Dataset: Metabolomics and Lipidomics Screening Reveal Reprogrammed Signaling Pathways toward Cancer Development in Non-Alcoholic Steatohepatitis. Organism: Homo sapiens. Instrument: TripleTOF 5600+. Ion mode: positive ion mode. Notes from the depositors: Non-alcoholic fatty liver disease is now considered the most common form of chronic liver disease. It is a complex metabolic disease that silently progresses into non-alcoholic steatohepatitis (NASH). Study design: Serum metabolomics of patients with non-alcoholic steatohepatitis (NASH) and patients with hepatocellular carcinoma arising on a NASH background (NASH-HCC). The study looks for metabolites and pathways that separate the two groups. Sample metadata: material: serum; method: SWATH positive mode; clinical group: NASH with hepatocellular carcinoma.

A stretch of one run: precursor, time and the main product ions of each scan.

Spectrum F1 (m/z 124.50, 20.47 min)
Top, > 60 %	59.0499 118.0868
High, 25–60 %	58.0666 65.0385 73.0649 121.0294
Mid, 5–25 %	59.0739 72.0811 77.0385 79.0556 91.0571 93.0688 114.0944 122.0965

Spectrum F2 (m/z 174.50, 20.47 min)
Top, > 60 %	158.1549
High, 25–60 %	149.0233
Mid, 5–25 %	102.0926 105.0722 121.0310 135.0456 135.1049 150.0265 158.0962 159.1599 162.1158 163.0406 163.1146 171.1525

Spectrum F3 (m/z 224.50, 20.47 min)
Top, > 60 %	149.0222 205.1578
High, 25–60 %	155.0737 159.0696 220.1828
Mid, 5–25 %	81.0692 91.0541 93.0709 95.0861 105.0668 129.0684 202.1622 206.1606 219.1736

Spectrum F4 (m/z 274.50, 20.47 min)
Top, > 60 %	149.0223
Mid, 5–25 %	57.0691 121.1002 150.0250 205.0865 219.2099 237.2196 256.2971 269.2454
Low, ≤ 5 %	81.0687

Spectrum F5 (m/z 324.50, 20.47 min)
Top, > 60 %	269.2474 319.2979
High, 25–60 %	129.0177 219.2105 237.2225 301.2896 304.3027 320.3018
Mid, 5–25 %	69.0695 121.1011 139.0017 147.0805 185.0798 309.2354

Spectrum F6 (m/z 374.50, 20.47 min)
Top, > 60 %	129.0183 149.0244 185.0822 336.3269
High, 25–60 %	133.0905 195.1222 259.1520 333.2832 351.2977 352.3257 355.2595 357.2815 360.3594 364.2625

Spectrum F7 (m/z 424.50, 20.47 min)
Top, > 60 %	129.0168 185.0805
High, 25–60 %	139.0016 157.0129 217.0347 259.1546 273.0977 329.1597 361.2215 403.2319
Mid, 5–25 %	186.0840 213.0766 260.1580 330.1623

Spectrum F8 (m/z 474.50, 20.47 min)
Top, > 60 %	105.0696 447.3468 465.3602
High, 25–60 %	369.1680 411.3250 415.3431 429.3374 448.3456 463.3372 466.3646
Mid, 5–25 %	119.0487 431.3490 433.3617 467.3709

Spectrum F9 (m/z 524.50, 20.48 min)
Top, > 60 %	489.2246
High, 25–60 %	105.0682 249.1114 369.1682 490.2292 501.3909 503.3112 505.3259
Mid, 5–25 %	119.0479 281.0487 502.3970 504.3157 507.3602 512.4115

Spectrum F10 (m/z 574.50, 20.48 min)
Top, > 60 %	550.6295 556.4402 557.3644
High, 25–60 %	279.2333 539.4084 551.3763 551.6323 557.4498 558.3663 559.3609 559.4716 561.3654 561.4787 570.4492

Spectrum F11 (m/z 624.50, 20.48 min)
Top, > 60 %	610.1861 619.4884 621.4033
High, 25–60 %	309.2780 355.0715 600.4737 601.4716 609.4619 611.1860 612.1853 614.4918 615.4493 616.4413 617.4604

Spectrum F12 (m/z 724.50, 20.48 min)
Top, > 60 %	184.0735 703.5724 714.5370
High, 25–60 %	704.5756 711.4824 715.5378
Mid, 5–25 %	425.2168 702.5328 705.5834 712.4839 715.4803 716.5430 719.5018 720.5157

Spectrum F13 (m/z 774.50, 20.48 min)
Top, > 60 %	184.0725 756.5438 760.5245 767.5100
High, 25–60 %	307.2621 425.2124 441.1871 757.5605 758.2239 758.5584 759.5025 768.5081 769.5092 770.5189

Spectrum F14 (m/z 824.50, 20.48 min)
Top, > 60 %	441.1906
High, 25–60 %	425.2162
Mid, 5–25 %	184.0718 403.2343 426.2175 442.1949 443.1935 803.5382 804.5250 806.5719 807.5824 818.5108
Low, ≤ 5 %	804.0314 811.5302

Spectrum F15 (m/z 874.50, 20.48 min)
Top, > 60 %	853.5410 855.5423 870.5633
High, 25–60 %	603.5275 856.5590 857.5760 858.0768 858.5651 859.5363 862.5403 866.5818 868.5166 869.9980 871.0764

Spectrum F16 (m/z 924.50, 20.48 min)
Top, > 60 %	527.1862
High, 25–60 %	528.1921
Mid, 5–25 %	489.2275 490.2396 503.3182 506.2479 529.1854 627.5411 628.5428 903.5574 908.5869 913.5506 914.0074 919.5140

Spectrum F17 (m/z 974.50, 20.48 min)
Top, > 60 %	489.2264 506.2562
High, 25–60 %	490.2387 507.2608 957.5393 959.1208
Mid, 5–25 %	487.3496 953.5738 955.4803 958.5237 964.6684 970.1063 970.6030 972.5900

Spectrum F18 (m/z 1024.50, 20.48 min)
Top, > 60 %	527.1845
High, 25–60 %	528.1884
Mid, 5–25 %	529.1878 617.3387 1001.5679 1002.0786 1002.5862 1007.6360 1011.5594 1013.6332 1015.3984 1016.4036 1017.4064 1017.5609

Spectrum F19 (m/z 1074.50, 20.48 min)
Top, > 60 %	1052.7639 1054.6849 1057.6519 1058.1870 1061.5782 1063.5874 1064.8790 1067.6196 1072.6360
High, 25–60 %	503.3210 563.3370 1058.6257 1066.7328 1068.6477

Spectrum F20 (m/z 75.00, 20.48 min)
Top, > 60 %	59.0497
Mid, 5–25 %	53.0017 53.0380 55.0535 60.0450 61.0290 69.0441 70.0666

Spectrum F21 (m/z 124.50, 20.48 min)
Top, > 60 %	59.0496 118.0869
High, 25–60 %	58.0658 65.0384 73.0643 108.0814 121.0285
Mid, 5–25 %	59.0730 72.0819 77.0386 79.0558 91.0556 114.0903 122.0958

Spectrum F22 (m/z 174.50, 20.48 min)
Top, > 60 %	158.1546
High, 25–60 %	149.0238
Mid, 5–25 %	77.0384 91.0548 102.0917 105.0690 107.0523 131.0810 135.0444 135.0957 145.0912 158.1003 162.1159 163.0377

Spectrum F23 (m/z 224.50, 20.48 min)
Top, > 60 %	149.0236 205.1584
High, 25–60 %	159.0637 217.1069 220.1810
Mid, 5–25 %	81.0679 119.0863 133.0996 145.1023 163.1479 177.1278 195.1347 206.1634 219.1721

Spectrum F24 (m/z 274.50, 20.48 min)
Top, > 60 %	149.0220
Mid, 5–25 %	81.0688 150.0254 205.0852 219.2112 237.2206 256.3006 269.2464 270.2727
Low, ≤ 5 %	57.0686 95.0832 121.0267 121.1005 135.1143

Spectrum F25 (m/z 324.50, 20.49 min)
Top, > 60 %	269.2474 319.3024
High, 25–60 %	95.0863 129.0192 139.0025 219.2099 237.2215 301.2898 320.2926
Mid, 5–25 %	121.1018 151.1015 185.0824 304.3016 309.2342

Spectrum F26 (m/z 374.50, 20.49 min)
Top, > 60 %	129.0183 149.0246 185.0813
High, 25–60 %	195.1234 259.1586 333.2841 335.2940 336.3233 351.2962 352.3213 355.0756 355.2674 357.2859 361.2740

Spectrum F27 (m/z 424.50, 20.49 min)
Top, > 60 %	129.0165 185.0795
High, 25–60 %	139.0010 157.0117 217.0336 259.1523 273.0956 329.1579 361.2202 403.2317
Mid, 5–25 %	213.0744 260.1551 269.1375 330.1631

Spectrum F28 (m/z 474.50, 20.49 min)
Top, > 60 %	105.0683 429.3324 447.3438 465.3566
High, 25–60 %	279.2303 281.2440 411.3235 415.3465 430.3323 433.3553 449.3600 451.3584 463.3347 466.3575

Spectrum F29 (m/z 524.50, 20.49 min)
Top, > 60 %	489.2234 490.2288
High, 25–60 %	105.0676 249.1107 369.1664 501.3894 503.3127 505.3238 507.3546
Mid, 5–25 %	281.0492 502.3938 504.3165 509.3787 512.4114

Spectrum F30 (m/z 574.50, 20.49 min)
Top, > 60 %	550.6320 556.4432 557.3631 559.4757
High, 25–60 %	279.2322 539.4187 551.6317 553.4164 557.4495 558.3710 559.3656 561.4864 570.4561 571.3379

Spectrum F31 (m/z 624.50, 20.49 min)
Top, > 60 %	605.4236 610.1844 615.4443 617.4567 619.4861 621.4028
High, 25–60 %	355.0706 600.4686 601.4749 609.4507 611.1835 612.1805 614.4857 620.4821

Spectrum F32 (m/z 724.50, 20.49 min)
Top, > 60 %	184.0714 703.5687 714.5317
High, 25–60 %	704.5708 715.5355
Mid, 5–25 %	157.1196 307.2618 702.5319 705.5800 711.4786 712.4797 716.5112 717.5646 719.4944

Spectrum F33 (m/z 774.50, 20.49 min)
Top, > 60 %	184.0738 756.5502
High, 25–60 %	307.2654 425.2147 441.1911 757.5625 758.2221 758.5551 759.2230 759.5016 760.0043 761.4910 769.5149 770.5175

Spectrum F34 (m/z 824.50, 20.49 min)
Top, > 60 %	441.1864
High, 25–60 %	425.2151 442.1920
Mid, 5–25 %	184.0724 426.2166 443.1871 803.5265 804.0329 804.5406 805.5378 806.5704 807.5801 811.5224 818.5175

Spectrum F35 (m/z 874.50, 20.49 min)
Top, > 60 %	855.5447 856.5540 857.5599 868.5334 870.5707
High, 25–60 %	487.3426 489.3558 578.5302 603.5337 853.5167 854.5460 861.5185 869.5517 871.5789

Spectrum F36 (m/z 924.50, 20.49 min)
Top, > 60 %	527.1799
High, 25–60 %	528.1846
Mid, 5–25 %	489.2309 511.2119 529.1833 627.5355 905.5263 909.2597 909.5228 913.5192 914.5992 915.0984 915.5923 919.5322

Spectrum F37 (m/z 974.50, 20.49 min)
Top, > 60 %	489.2253
High, 25–60 %	490.2323 503.3179 506.2529 507.2475 956.5502 957.5485 958.0369 958.5455 959.1210 959.6214 964.5939 969.5782 971.6151

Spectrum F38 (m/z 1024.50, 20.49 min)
Top, > 60 %	527.1828
High, 25–60 %	528.1864
Mid, 5–25 %	525.3076 529.1833 1001.5624 1002.0647 1002.6434 1003.5342 1007.6462 1010.7112 1013.6083 1014.6390 1019.4837 1021.6321

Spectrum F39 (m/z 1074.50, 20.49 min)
Top, > 60 %	1068.6675
High, 25–60 %	1050.7511 1052.5522 1052.6847 1055.6309 1056.6128 1060.7275 1063.6124 1068.8232 1069.1505 1069.6530 1070.6957 1072.6401 1072.7358

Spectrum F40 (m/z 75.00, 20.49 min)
Top, > 60 %	59.0494
Mid, 5–25 %	53.0038 60.0487 60.0838 61.0297 69.0457 70.0649
Low, ≤ 5 %	53.0398 55.0543

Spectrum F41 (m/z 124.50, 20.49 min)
Top, > 60 %	118.0873
High, 25–60 %	59.0493 65.0388 73.0647
Mid, 5–25 %	55.0535 58.0665 59.0727 72.0818 77.0375 79.0542 108.0826 119.0883 121.0303 122.0988

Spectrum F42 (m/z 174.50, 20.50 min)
Top, > 60 %	158.1519
High, 25–60 %	149.0207
Mid, 5–25 %	91.0526 102.0914 121.0269 135.0436 135.1042 150.1236 151.1055 157.0849 158.0944 159.0892 159.1572 162.1156

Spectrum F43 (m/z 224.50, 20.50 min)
Top, > 60 %	149.0234 205.1588
High, 25–60 %	220.1819
Mid, 5–25 %	91.0549 93.0697 105.0693 129.0695 135.1171 159.0646 161.1313 206.1611 207.1686 217.1082 219.1754

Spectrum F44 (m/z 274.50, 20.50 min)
Top, > 60 %	149.0220
Mid, 5–25 %	57.0688 150.0253 205.0842 219.2085 237.2207 256.2979 269.2455
Low, ≤ 5 %	95.0843 121.0268 270.2703

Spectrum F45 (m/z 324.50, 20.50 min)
Top, > 60 %	269.2463 319.2999
High, 25–60 %	95.0857 129.0183 139.0027 301.2917 304.2995 309.2429 320.3011
Mid, 5–25 %	81.0711 121.0998 133.0988 219.2136 281.2465

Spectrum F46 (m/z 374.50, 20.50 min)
Top, > 60 %	149.0211 185.0820 333.2851 357.2789 360.3615
High, 25–60 %	129.0169 195.1206 259.1545 267.0019 336.3256 352.3198 355.0758 363.2923 369.1765

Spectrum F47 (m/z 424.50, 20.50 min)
Top, > 60 %	129.0164 185.0793
High, 25–60 %	139.0011 157.0117 217.0329 259.1530 273.0952 329.1574 403.2315
Mid, 5–25 %	186.0831 213.0753 330.1621 361.2213 415.2431

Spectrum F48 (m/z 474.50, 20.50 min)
Top, > 60 %	105.0684 429.3322 447.3473 465.3582
High, 25–60 %	281.2454 411.3241 413.3382 415.3489 430.3372 431.3496 449.3577 451.3610 466.3596 468.3821

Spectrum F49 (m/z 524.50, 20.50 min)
Top, > 60 %	489.2252 503.3131
High, 25–60 %	105.0689 249.1124 369.1690 490.2281 501.3920 504.3178 505.3269 507.3579
Mid, 5–25 %	281.0518 502.3977 509.3829 512.4130

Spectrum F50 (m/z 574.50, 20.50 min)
Top, > 60 %	550.6281 556.4419 557.3701 558.3668
High, 25–60 %	279.2299 535.3950 551.3940 551.6295 557.4474 559.3709 559.4722 561.4800 570.4489 571.3408

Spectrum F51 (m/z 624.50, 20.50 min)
Top, > 60 %	355.0699 610.1842 611.1870 614.4751 615.4335 617.4508 619.4830 621.3975
High, 25–60 %	309.2792 600.4649 601.4662 607.4509 612.1801 620.4878

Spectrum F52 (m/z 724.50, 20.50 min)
Top, > 60 %	184.0725 703.5723 714.5344
High, 25–60 %	704.5704 715.5358
Mid, 5–25 %	157.1219 425.2139 702.5423 705.5668 711.4871 712.4802 713.4740 716.5410 722.5258

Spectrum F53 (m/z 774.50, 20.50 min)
Top, > 60 %	184.0733 756.5473
High, 25–60 %	425.2146 441.1874 752.4941 753.4854 757.5543 758.2193 759.4959 760.0023 760.5089 767.5029
Mid, 5–25 %	755.5209 768.4761

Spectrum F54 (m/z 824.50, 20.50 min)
Top, > 60 %	441.1902
High, 25–60 %	425.2164 442.1953
Mid, 5–25 %	184.0737 426.2187 443.1898 803.5283 804.5383 805.0366 806.5584 807.5800 811.5237 814.5468 818.5203

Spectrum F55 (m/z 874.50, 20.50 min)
Top, > 60 %	855.5478 859.5205
High, 25–60 %	527.1814 857.5883 858.5723 860.5359 861.5219 864.5645 867.5413 868.5506 869.5607 870.5715 871.0787 872.5713

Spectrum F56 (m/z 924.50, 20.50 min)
Top, > 60 %	527.1804
High, 25–60 %	528.1870
Mid, 5–25 %	489.2191 529.1921 627.5236 901.5894 903.5451 907.2531 913.5126 914.0248 915.0683 918.6352 922.0009 922.5375

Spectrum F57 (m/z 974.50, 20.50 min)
Top, > 60 %	489.2255 506.2529 957.5618
High, 25–60 %	490.2268 503.3252 517.2941 519.3021 951.4783 958.0278 959.1384 959.5935 960.1233 967.6918 968.5706

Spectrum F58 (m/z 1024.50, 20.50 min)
Top, > 60 %	527.1779
High, 25–60 %	525.2883 528.1798 1001.5803
Mid, 5–25 %	1002.0884 1002.5844 1002.6477 1010.6551 1012.6512 1013.5887 1015.4310 1015.6456 1017.6532 1019.5842

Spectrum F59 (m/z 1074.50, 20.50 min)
Top, > 60 %	1053.6791 1054.7623 1055.0946 1055.7928 1058.6215 1059.6561 1062.6187 1063.6080 1063.9775 1064.6729 1064.8756 1067.6240 1070.6959 1072.5208

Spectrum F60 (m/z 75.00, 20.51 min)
Top, > 60 %	59.0482
Mid, 5–25 %	53.0002 60.0474 61.0297 69.0438
Low, ≤ 5 %	51.0210 53.0357 58.0289 72.0781
